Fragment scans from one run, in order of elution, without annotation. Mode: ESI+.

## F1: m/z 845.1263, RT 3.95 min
# top [>50%]
843.3735 843.6229
# high [20-50%]
843.1223
# low [<5%]
845.1384

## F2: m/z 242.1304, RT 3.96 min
# top [>50%]
115.0554 116.0630
# high [20-50%]
151.0314 153.0329 168.0579
# mid [5-20%]
117.0610 132.0827 133.0889 169.0630 170.0547

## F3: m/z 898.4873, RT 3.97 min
# top [>50%]
898.4883
# high [20-50%]
754.4380 767.3882
# mid [5-20%]
410.2365 438.2344 525.2634 527.2875 636.3070 654.3084 768.3865

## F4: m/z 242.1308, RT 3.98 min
# top [>50%]
115.0558 116.0629 168.0580
# high [20-50%]
151.0315
# mid [5-20%]
117.0627 118.0663 132.0821 133.0898 153.0330 170.0551

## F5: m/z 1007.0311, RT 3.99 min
# top [>50%]
1007.0305
# mid [5-20%]
244.1305 309.2155 843.6228 872.8872 943.1639 1002.3492 1002.5887 1003.5165 1005.5303

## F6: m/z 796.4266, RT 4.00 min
# top [>50%]
263.1414 796.4261
# high [20-50%]
229.1569 585.3017
# mid [5-20%]
309.2139 323.1881 474.2484 586.3050 664.8535 794.4114

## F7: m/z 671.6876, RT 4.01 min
# top [>50%]
263.1379
# high [20-50%]
264.1447
# mid [5-20%]
120.0809 136.0780 159.0954 309.2132 323.1692 457.2617 585.2905 586.2975

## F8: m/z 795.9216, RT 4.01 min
# top [>50%]
795.9271
# high [20-50%]
263.1375 585.3002
# mid [5-20%]
229.1534 264.1431 287.2318 309.2108 586.2981 664.8595 699.2596

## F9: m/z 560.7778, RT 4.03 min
# top [>50%]
223.1058 251.1015 380.1484
# high [20-50%]
132.1053 287.1341 381.1470 398.1629
# mid [5-20%]
86.0988 370.1754 493.2295

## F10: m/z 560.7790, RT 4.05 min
# top [>50%]
223.1082 251.1026 380.1448 398.1682
# high [20-50%]
231.1711 381.1470 493.2262 497.2285
# mid [5-20%]
129.1035 370.1700

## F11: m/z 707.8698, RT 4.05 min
# top [>50%]
415.2556 707.8680
# high [20-50%]
231.1690 583.7798 592.7888 593.2863 640.3273 640.8235
# mid [5-20%]
584.2827 649.3263

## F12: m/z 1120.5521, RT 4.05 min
# top [>50%]
1120.5492
# high [20-50%]
628.3294
# mid [5-20%]
398.1845 493.2262 629.3273 741.4050 890.3906 989.4622 990.4513 1118.4396

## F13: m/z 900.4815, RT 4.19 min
# top [>50%]
234.1108 658.3566
# high [20-50%]
430.2263 658.8575 701.3533 833.9491 900.4773
# mid [5-20%]
147.0766 830.4442 898.5425

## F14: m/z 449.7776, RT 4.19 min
# top [>50%]
86.0994 211.1452 214.1279 216.1317 231.1708 278.1538 430.2494
# high [20-50%]
345.9886 413.2190 431.2826

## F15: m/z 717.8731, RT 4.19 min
# top [>50%]
263.1376
# mid [5-20%]
264.1428 276.1360 323.1703 523.2890 585.2968 586.3232 609.0374 618.3146 715.3828

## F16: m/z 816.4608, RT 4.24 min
# top [>50%]
816.4594
# high [20-50%]
272.1703 297.1573 300.1731 428.2513 614.3190 615.3294 727.4134
# mid [5-20%]
400.2527 501.2499

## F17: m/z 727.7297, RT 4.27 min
# top [>50%]
187.1451 215.1390 727.7216
# high [20-50%]
188.1481 330.1633
# mid [5-20%]
216.1514 231.0617 331.1614 697.3032 725.8818

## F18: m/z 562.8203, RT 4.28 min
# top [>50%]
171.1515 344.1791
# high [20-50%]
199.1411 227.1018 455.2667
# mid [5-20%]
120.0844 159.0965 229.1217 405.2129 555.3338

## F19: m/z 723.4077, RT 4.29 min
# top [>50%]
187.1440 215.1375
# high [20-50%]
189.1238 626.8085 647.3033
# mid [5-20%]
317.1807 679.6943 687.8132 714.3808 721.3869

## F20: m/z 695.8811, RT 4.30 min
# top [>50%]
258.1080 393.2478 428.2106
# high [20-50%]
120.0795 240.0944 265.1556 357.1773 429.2165 527.2853 613.3433

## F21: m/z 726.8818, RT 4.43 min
# top [>50%]
279.1324
# mid [5-20%]
261.1164 280.1392 515.1758 539.2398 609.5255 617.3133 662.8465 723.4294 723.9940

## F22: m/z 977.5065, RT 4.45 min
# top [>50%]
977.5054
# high [20-50%]
215.1383
# mid [5-20%]
519.7513 750.9736 757.3527 757.4328 823.8520 973.8005 975.1852 975.5179

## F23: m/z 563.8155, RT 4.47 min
# top [>50%]
86.0987 173.1331 302.1688 312.1681 351.7033 379.2308 407.2357 458.9366 498.5210
# high [20-50%]
444.0161

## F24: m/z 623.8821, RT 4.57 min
# top [>50%]
622.0254
# mid [5-20%]
144.0767 145.0986 187.1424 215.1342 216.1360 229.1613 262.1640 270.1546 621.3597

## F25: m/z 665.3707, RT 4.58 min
# top [>50%]
173.1293
# high [20-50%]
201.1209 428.2873 591.3508
# mid [5-20%]
147.1203 166.0894 174.1356 202.1276 443.2468 665.3684

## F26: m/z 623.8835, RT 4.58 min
# top [>50%]
622.0244
# high [20-50%]
187.1449
# mid [5-20%]
129.1055 215.1401 229.1538 272.1674 387.1952 586.3493 619.6312 621.6655

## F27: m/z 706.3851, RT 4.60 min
# top [>50%]
175.1078 306.1458 631.3115
# high [20-50%]
104.0566 129.1037 405.2152 455.2558 583.3198 584.3240 632.3168

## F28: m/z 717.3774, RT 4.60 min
# top [>50%]
618.3120 618.8063
# high [20-50%]
306.1477 619.3104
# mid [5-20%]
199.1455 521.2634 583.3228 619.8299 631.3163 632.3073

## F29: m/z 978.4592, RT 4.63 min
# top [>50%]
505.2629
# high [20-50%]
340.1847 390.1714 506.2662 668.3279 813.3885 978.4652
# mid [5-20%]
227.1021 311.1342 474.2103

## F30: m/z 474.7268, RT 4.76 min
# top [>50%]
474.7313
# high [20-50%]
346.6569
# mid [5-20%]
337.2740 345.6790 347.1584 361.1745 409.6888 418.1803 419.1805 451.7360

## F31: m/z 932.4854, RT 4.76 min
# top [>50%]
932.4813
# high [20-50%]
337.2514
# mid [5-20%]
174.1326 417.2396 538.3360 717.3656 725.7113 744.0016 819.4028 928.1793

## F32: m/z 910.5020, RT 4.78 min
# top [>50%]
169.1323 229.1553 425.2760 486.2308 682.3521
# high [20-50%]
337.2472 458.2382 487.2371 654.3618 683.3571

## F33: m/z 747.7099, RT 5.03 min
# top [>50%]
747.7055
# high [20-50%]
201.0698 218.0933 246.0930 333.1215
# mid [5-20%]
104.0529 184.0707 462.1781 462.2218 742.0354

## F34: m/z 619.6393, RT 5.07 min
# top [>50%]
103.0573 120.9919 130.1024 187.1075 213.1579 225.1303 229.1507 491.9933 592.5839 610.5165

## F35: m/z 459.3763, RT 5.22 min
# top [>50%]
356.3137
# high [20-50%]
338.3007
# mid [5-20%]
137.0921 156.9937 240.9086 300.0847 300.9573 311.0104 357.3211 399.4526

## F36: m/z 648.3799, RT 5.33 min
# top [>50%]
229.1547
# mid [5-20%]
120.0854 315.1711 357.1710 467.2499 470.2596 485.2654 527.2748 598.3591 641.3821

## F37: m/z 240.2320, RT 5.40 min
# top [>50%]
240.2337
# high [20-50%]
95.0879
# mid [5-20%]
93.0721 98.9816 110.1025 116.0642 133.0939 178.1241 185.1178 238.1404

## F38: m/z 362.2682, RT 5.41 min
# top [>50%]
240.2327 307.2699
# high [20-50%]
262.2129
# mid [5-20%]
126.0542 183.1706 241.2396 280.2305
# low [<5%]
85.0934 192.1363 355.2695

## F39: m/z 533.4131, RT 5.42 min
# top [>50%]
240.2320 362.2677
# high [20-50%]
241.2352 365.2754 484.3023 533.4172
# mid [5-20%]
362.7692 381.2419 502.3172 502.3825

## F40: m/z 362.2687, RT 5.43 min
# top [>50%]
240.2325 307.2692
# high [20-50%]
126.0528 262.2126
# mid [5-20%]
150.0931 241.2361
# low [<5%]
255.0472 257.1045 263.2185 353.2454

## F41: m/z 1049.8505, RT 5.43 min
# top [>50%]
365.2763 707.5648
# high [20-50%]
366.2765 708.5670
# mid [5-20%]
299.3032 533.4068 533.9125 704.5499 705.0605 709.5703

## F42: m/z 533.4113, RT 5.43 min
# top [>50%]
240.2315 362.2690
# high [20-50%]
484.3054
# mid [5-20%]
241.2378 363.2712 365.2727 381.2421 399.2478 485.3013 533.4094

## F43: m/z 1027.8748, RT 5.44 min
# top [>50%]
343.2943
# high [20-50%]
240.2325 344.2971 685.5800
# mid [5-20%]
241.2361 365.2737 686.5882
# low [<5%]
401.3063 687.5813 707.5499

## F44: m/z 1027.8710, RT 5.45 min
# top [>50%]
343.2942
# high [20-50%]
240.2314 685.5797 686.5837
# mid [5-20%]
344.2974 687.5884
# low [<5%]
241.2351 345.2959

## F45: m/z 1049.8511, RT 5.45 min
# top [>50%]
365.2760 707.5647
# high [20-50%]
366.2798 708.5680
# mid [5-20%]
533.4105 533.9135 704.5505 705.0565 705.5630 709.5704

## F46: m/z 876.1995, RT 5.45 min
# top [>50%]
704.5530 705.0585
# high [20-50%]
533.4174 533.9111 705.5563 706.0516
# mid [5-20%]
365.2758 534.4126 707.5678 876.1953

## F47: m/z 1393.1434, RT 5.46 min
# top [>50%]
707.5640
# high [20-50%]
708.5687
# mid [5-20%]
365.2749 709.5674
# low [<5%]
343.2925 708.6677 876.1913 876.2369 1049.8469 1050.8488

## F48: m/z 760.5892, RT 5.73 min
# top [>50%]
184.0740
# high [20-50%]
185.0815
# mid [5-20%]
419.2417 512.7149 577.5087 613.1584 716.3443 726.7151 758.5599 760.5887

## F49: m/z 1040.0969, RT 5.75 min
# top [>50%]
229.1563
# high [20-50%]
230.1611 1040.1023
# mid [5-20%]
299.1682 698.4209 784.4324 868.5328 869.5113 871.4855 926.0314

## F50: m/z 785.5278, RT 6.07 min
# top [>50%]
268.2628
# high [20-50%]
371.3236
# mid [5-20%]
269.2653
# low [<5%]
184.0736 372.3259 373.3350 393.3091

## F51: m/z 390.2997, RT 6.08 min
# top [>50%]
268.2614 290.2441 335.3039
# high [20-50%]
269.2676
# mid [5-20%]
126.0530 336.3108
# low [<5%]
111.1154 383.2891 386.3021 390.3048

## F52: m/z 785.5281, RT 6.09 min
# top [>50%]
268.2619
# high [20-50%]
371.3244
# mid [5-20%]
269.2666 372.3240
# low [<5%]
184.0696

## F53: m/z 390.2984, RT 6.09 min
# top [>50%]
268.2623 290.2449 335.3022
# high [20-50%]
126.0531
# mid [5-20%]
95.0886 269.2625 296.7198 335.3455 336.3275
# low [<5%]
363.2665

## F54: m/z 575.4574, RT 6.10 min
# top [>50%]
268.2625
# high [20-50%]
269.2659 390.2970 391.3021 393.3090 575.4571
# mid [5-20%]
390.7958 394.3124 409.2700 573.5956

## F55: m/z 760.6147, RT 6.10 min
# top [>50%]
393.3060
# high [20-50%]
184.0729 394.3134
# mid [5-20%]
268.2661 758.5737
# low [<5%]
321.2576 362.1653 371.3274 437.1856 577.5121

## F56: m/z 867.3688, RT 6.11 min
# top [>50%]
453.1659
# high [20-50%]
454.1702
# mid [5-20%]
393.3082 437.1915 455.1664
# low [<5%]
290.2414 394.3053 456.1672

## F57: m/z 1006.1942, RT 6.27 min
# top [>50%]
283.1277 414.1703
# high [20-50%]
136.0763 295.1141 343.1949 513.2369 965.1702 1004.5240
# mid [5-20%]
284.1300 866.8130

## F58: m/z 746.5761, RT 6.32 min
# top [>50%]
184.0728
# high [20-50%]
605.5560
# mid [5-20%]
112.0536 170.1325 207.0242 606.5443 606.5975 622.8794 677.7599 744.5891

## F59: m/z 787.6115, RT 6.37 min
# top [>50%]
605.5496
# high [20-50%]
184.0742 606.5498
# mid [5-20%]
185.0759 341.3036 603.5392 604.5366
# low [<5%]
266.2536 352.2806 354.2976

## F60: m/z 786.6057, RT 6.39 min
# top [>50%]
184.0734 605.5474
# high [20-50%]
603.5377
# mid [5-20%]
109.1021 265.2580 339.2942 352.2865 604.5392 606.5586 784.5907

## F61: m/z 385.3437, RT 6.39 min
# top [>50%]
282.2777
# mid [5-20%]
109.1094 184.0945 192.9650 194.9849 198.9863 225.2174 227.2056 250.8435 283.2819

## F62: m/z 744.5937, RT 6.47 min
# top [>50%]
184.0744
# high [20-50%]
605.5461 744.5902
# mid [5-20%]
138.0559 339.2827 470.7556 603.5412 604.5364 606.5587 642.6289

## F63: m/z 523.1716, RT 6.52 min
# top [>50%]
184.0740
# mid [5-20%]
104.1078 185.0795 338.2772 463.2293 481.2344 520.3458 523.1672
# low [<5%]
169.1027 457.1887

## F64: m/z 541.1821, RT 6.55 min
# top [>50%]
184.0742 523.1731
# high [20-50%]
275.1407 293.1515 524.1739
# mid [5-20%]
205.1044 247.0085 295.1360 483.2428 525.1745

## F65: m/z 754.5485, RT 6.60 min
# top [>50%]
184.0746 754.5471
# high [20-50%]
337.2792 361.2785 382.2722 495.3432
# mid [5-20%]
251.1229 268.2321 467.3587 613.5521

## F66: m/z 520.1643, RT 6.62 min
# top [>50%]
184.0737 275.1450 293.1510 295.1475 457.1817 459.2470
# high [20-50%]
159.0742 205.0611 481.1838 518.3218

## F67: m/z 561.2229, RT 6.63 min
# top [>50%]
205.0663 265.1577 275.1429 276.1479 293.1533 295.1525 313.1606 523.1719
# high [20-50%]
121.0668 294.1552

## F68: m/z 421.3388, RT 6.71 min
# top [>50%]
296.2953 363.3332
# high [20-50%]
318.2723 319.2799 421.3383
# mid [5-20%]
123.0441 126.0526 179.9769 297.3019 364.3350

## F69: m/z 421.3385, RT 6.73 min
# top [>50%]
296.2952 363.3328
# high [20-50%]
318.2742 421.3362
# mid [5-20%]
126.0530 297.2993 319.2751 364.3349
# low [<5%]
192.0526 298.2957

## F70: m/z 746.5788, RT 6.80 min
# top [>50%]
184.0743
# mid [5-20%]
185.0771 603.5347 604.5221 605.5455 606.5579 744.5765
# low [<5%]
173.1309 421.3404 604.5681

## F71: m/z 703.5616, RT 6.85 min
# top [>50%]
184.0724
# high [20-50%]
339.2871
# mid [5-20%]
185.0774 261.2588 337.2717 338.2764 340.2875 364.2592
# low [<5%]
545.5218 560.5032

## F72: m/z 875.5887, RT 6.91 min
# top [>50%]
438.2956
# high [20-50%]
439.3013
# mid [5-20%]
104.1100 266.2777 284.2945 420.2817 440.3002 544.3413
# low [<5%]
184.0781 324.9988

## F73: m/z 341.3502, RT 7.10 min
# top [>50%]
296.2948
# mid [5-20%]
81.0730 85.1033 86.0983 95.1195 109.1013 183.0355 202.1073 283.2643 297.3029

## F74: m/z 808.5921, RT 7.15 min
# top [>50%]
184.0739
# high [20-50%]
208.0002 625.5211
# mid [5-20%]
146.9794 337.2722 338.2781 369.3587 627.5244 666.7756 749.5034

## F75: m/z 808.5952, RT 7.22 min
# top [>50%]
184.0750
# high [20-50%]
208.0003
# mid [5-20%]
95.0875 155.0159 202.1342 267.2579 339.2952 341.3085 428.1974 669.6215

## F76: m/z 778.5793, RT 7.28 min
# top [>50%]
184.0731
# high [20-50%]
185.0763 387.2928
# mid [5-20%]
361.2688 389.3052 390.3052 392.2887 591.5726 721.4975 775.6297

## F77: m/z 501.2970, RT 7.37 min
# top [>50%]
461.2646
# high [20-50%]
443.2539
# mid [5-20%]
341.3065 462.2690
# low [<5%]
235.0235 327.2795 361.2627 363.2865 461.3442 477.2286

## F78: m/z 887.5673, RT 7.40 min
# top [>50%]
627.5338
# high [20-50%]
184.0707 283.0174 341.3041 628.5341 629.5501
# mid [5-20%]
343.2640 361.2766 630.5505 631.5829

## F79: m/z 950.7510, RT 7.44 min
# top [>50%]
524.3672
# high [20-50%]
324.3252 427.3862 525.3701
# mid [5-20%]
184.0764 428.3870 449.3698 950.7524
# low [<5%]
506.3630 522.3555

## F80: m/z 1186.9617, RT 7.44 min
# top [>50%]
427.3851 760.5785 761.5849
# high [20-50%]
758.5692 1186.9532
# mid [5-20%]
184.0712 449.3702 759.5650 762.5933 1184.9285

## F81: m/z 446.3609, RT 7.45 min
# top [>50%]
324.3225 346.3062 391.3649
# high [20-50%]
126.0525
# mid [5-20%]
347.3185 446.3548
# low [<5%]
259.9815 325.3312 385.3094 405.3767

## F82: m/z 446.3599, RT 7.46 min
# top [>50%]
346.3049 391.3634
# high [20-50%]
126.0528 324.3255
# mid [5-20%]
325.3300 392.3713 446.3610
# low [<5%]
309.6702 347.3038 355.1966

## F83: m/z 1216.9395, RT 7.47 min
# top [>50%]
427.3878 449.3657
# high [20-50%]
324.3297
# mid [5-20%]
184.0708 325.3260 428.3913 450.3763 788.6124 875.7426 1213.9817

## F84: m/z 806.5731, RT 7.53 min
# top [>50%]
184.0731
# mid [5-20%]
263.2354 337.2770 361.2681 449.3642 605.5468 667.5969 750.5253 778.4315 802.6703

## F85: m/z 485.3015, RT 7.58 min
# top [>50%]
445.2670
# mid [5-20%]
176.9929 294.3148 341.3044 364.9646 446.2680
# low [<5%]
140.0678 195.0032 246.9894 461.2461

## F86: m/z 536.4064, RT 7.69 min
# top [>50%]
104.1088 184.0749 536.4002
# high [20-50%]
105.1124 125.0007 195.0025
# mid [5-20%]
86.0985 180.1164 341.3065 404.9408

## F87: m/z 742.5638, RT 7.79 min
# top [>50%]
184.0735
# high [20-50%]
605.5488
# mid [5-20%]
603.5313
# low [<5%]
185.0763 265.2534 504.3394 604.5502 683.4844

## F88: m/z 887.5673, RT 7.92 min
# top [>50%]
627.5336 628.5409
# high [20-50%]
629.5367
# mid [5-20%]
184.0734 203.1804 283.0190 341.3052 443.7650 630.5496 887.5662

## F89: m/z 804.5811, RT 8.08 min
# top [>50%]
184.0731
# mid [5-20%]
185.0757 186.0774 385.2701 387.2867 605.5387 606.5408 619.5309 800.6505
# low [<5%]
603.5300

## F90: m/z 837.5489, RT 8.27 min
# top [>50%]
184.0751
# high [20-50%]
146.9822 577.5140 655.5671
# mid [5-20%]
111.1177 265.2555 361.2823 578.5174 653.5457 835.6572

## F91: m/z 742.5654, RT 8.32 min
# top [>50%]
184.0735
# mid [5-20%]
603.5298 605.5481
# low [<5%]
185.0784 604.5354

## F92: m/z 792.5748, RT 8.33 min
# top [>50%]
184.0738 605.5483
# high [20-50%]
606.5501
# mid [5-20%]
265.2494 352.2882 604.5383 607.5544
# low [<5%]
185.0764 341.3043 603.5378

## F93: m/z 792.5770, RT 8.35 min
# top [>50%]
184.0739 605.5483
# high [20-50%]
606.5515
# mid [5-20%]
185.0789 607.5525 735.5266
# low [<5%]
267.2714 352.2857 603.5364 604.5332

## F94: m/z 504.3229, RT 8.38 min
# top [>50%]
375.1714
# high [20-50%]
319.1131 431.2311
# mid [5-20%]
320.1141 337.1082 376.1755 377.1718 393.2032 432.2423 487.2893

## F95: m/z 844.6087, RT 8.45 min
# top [>50%]
184.0748
# mid [5-20%]
109.1027 274.0882 277.1109 657.5732 659.5859 662.6052 783.5623 785.5444 787.5595

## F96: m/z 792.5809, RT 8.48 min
# top [>50%]
184.0740 605.5493
# high [20-50%]
606.5526
# mid [5-20%]
607.5573 733.5186 735.5298 792.5886
# low [<5%]
185.0758 265.2539 339.2884

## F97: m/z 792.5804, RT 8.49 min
# top [>50%]
184.0736 605.5505 606.5516
# mid [5-20%]
185.0782 604.5409 607.5577 608.5546 735.5254
# low [<5%]
265.2529 352.2845

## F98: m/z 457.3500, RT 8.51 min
# top [>50%]
457.3467
# mid [5-20%]
205.1568 352.3528 353.3607 389.1981 454.3928
# low [<5%]
125.0020 194.1234 368.3659

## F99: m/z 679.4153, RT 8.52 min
# top [>50%]
184.0731 679.4176
# mid [5-20%]
86.1047 313.2781 323.2035 325.1861 495.4163 504.3483 677.4634
# low [<5%]
124.9981

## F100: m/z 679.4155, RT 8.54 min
# top [>50%]
184.0748
# high [20-50%]
679.4137
# mid [5-20%]
185.0766 260.0581 324.0327 399.7702 478.3187 495.3976 529.2854 676.3999

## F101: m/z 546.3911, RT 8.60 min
# top [>50%]
374.3788
# high [20-50%]
375.3802 392.3886 546.3895
# mid [5-20%]
119.0898 263.1235 319.1086 393.3842 472.3564 528.3759

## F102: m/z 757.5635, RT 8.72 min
# top [>50%]
184.0735
# mid [5-20%]
185.0771
# low [<5%]
337.2721 339.2882 613.5552 615.5724 757.5563

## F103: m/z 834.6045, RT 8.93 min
# top [>50%]
184.0737
# mid [5-20%]
185.0761 361.2790 649.5211 650.5843 651.5227 747.4933 773.5112 776.5887 832.5978

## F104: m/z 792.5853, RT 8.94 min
# top [>50%]
184.0739 605.5505
# high [20-50%]
606.5525 735.5338
# mid [5-20%]
146.9831 265.2513 607.5558 733.5134 736.5330 792.5873

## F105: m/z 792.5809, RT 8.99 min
# top [>50%]
184.0736 605.5476 606.5514
# mid [5-20%]
146.9819 185.0760 265.2542 607.5531 733.5149 735.5273 792.5845

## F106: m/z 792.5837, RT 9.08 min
# top [>50%]
184.0738 605.5484
# high [20-50%]
606.5515
# mid [5-20%]
146.9812 185.0759 607.5570 733.5150 735.5301 792.5865
# low [<5%]
737.5388

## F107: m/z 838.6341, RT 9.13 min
# top [>50%]
184.0728
# mid [5-20%]
185.0757 363.2867 651.5328 653.5480 653.5985 656.5723 776.5861 835.6528 836.6154

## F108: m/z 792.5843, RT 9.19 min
# top [>50%]
184.0736 605.5504
# mid [5-20%]
185.0789 606.5536 607.5549 733.5195 735.5273 792.5853
# low [<5%]
146.9834 186.0797

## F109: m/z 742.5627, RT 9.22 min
# top [>50%]
184.0733
# mid [5-20%]
601.5231 603.5341 605.5461 742.5684
# low [<5%]
185.0754 602.5214 604.5374 606.5505 683.4903

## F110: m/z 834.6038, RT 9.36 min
# top [>50%]
184.0742
# mid [5-20%]
146.9861 363.2878 649.5148 651.5323 652.5396 773.5168 776.5986 832.5840 834.6055

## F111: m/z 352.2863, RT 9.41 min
# top [>50%]
184.0754 264.2687
# high [20-50%]
265.2722
# mid [5-20%]
97.1034 117.0715 126.0063 135.1213 181.0820 185.0769 349.1946

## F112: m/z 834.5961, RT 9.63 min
# top [>50%]
184.0740
# high [20-50%]
492.4753
# mid [5-20%]
146.9822 236.2381 264.2664 493.4810 651.5275 775.5228 832.5822 834.6017

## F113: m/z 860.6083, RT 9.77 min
# top [>50%]
184.0724 262.2539 518.4915
# high [20-50%]
519.4961
# mid [5-20%]
185.0791 263.2523 488.4816 500.4872 842.5998 857.7061

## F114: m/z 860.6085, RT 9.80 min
# top [>50%]
184.0728
# high [20-50%]
262.2517 518.4922 519.4942
# mid [5-20%]
500.4819 842.6035 843.6237 857.7133 858.7286 860.6108

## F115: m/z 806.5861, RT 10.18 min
# top [>50%]
184.0736
# high [20-50%]
146.9830 625.5124 749.5114
# mid [5-20%]
185.0768 361.2705 603.5291 626.5257 750.5212 751.5189

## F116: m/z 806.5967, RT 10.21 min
# top [>50%]
184.0739
# high [20-50%]
146.9832 749.5116
# mid [5-20%]
603.5355 604.5359 605.5480 625.5170 626.5146 750.5097 751.5247

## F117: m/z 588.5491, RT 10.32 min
# top [>50%]
588.5485
# high [20-50%]
86.1000 184.0747 193.1306 437.2419
# mid [5-20%]
373.3087 541.2484

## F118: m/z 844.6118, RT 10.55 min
# top [>50%]
184.0723
# mid [5-20%]
264.2682 603.4610 659.5292 661.5488 783.5294 788.5816 842.5922 844.6069
# low [<5%]
789.5742

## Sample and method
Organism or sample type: Homo sapiens
Mass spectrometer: maXis
Study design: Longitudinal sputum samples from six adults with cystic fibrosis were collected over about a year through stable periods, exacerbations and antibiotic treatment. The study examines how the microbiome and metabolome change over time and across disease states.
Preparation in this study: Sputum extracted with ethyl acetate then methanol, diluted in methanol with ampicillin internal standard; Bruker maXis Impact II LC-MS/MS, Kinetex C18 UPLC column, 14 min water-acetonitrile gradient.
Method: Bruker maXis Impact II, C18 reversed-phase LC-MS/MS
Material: sputum
Clinical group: cystic fibrosis
Extract: ethyl acetate and methanol
Data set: Longitudinal CF Sputum Samples
Repository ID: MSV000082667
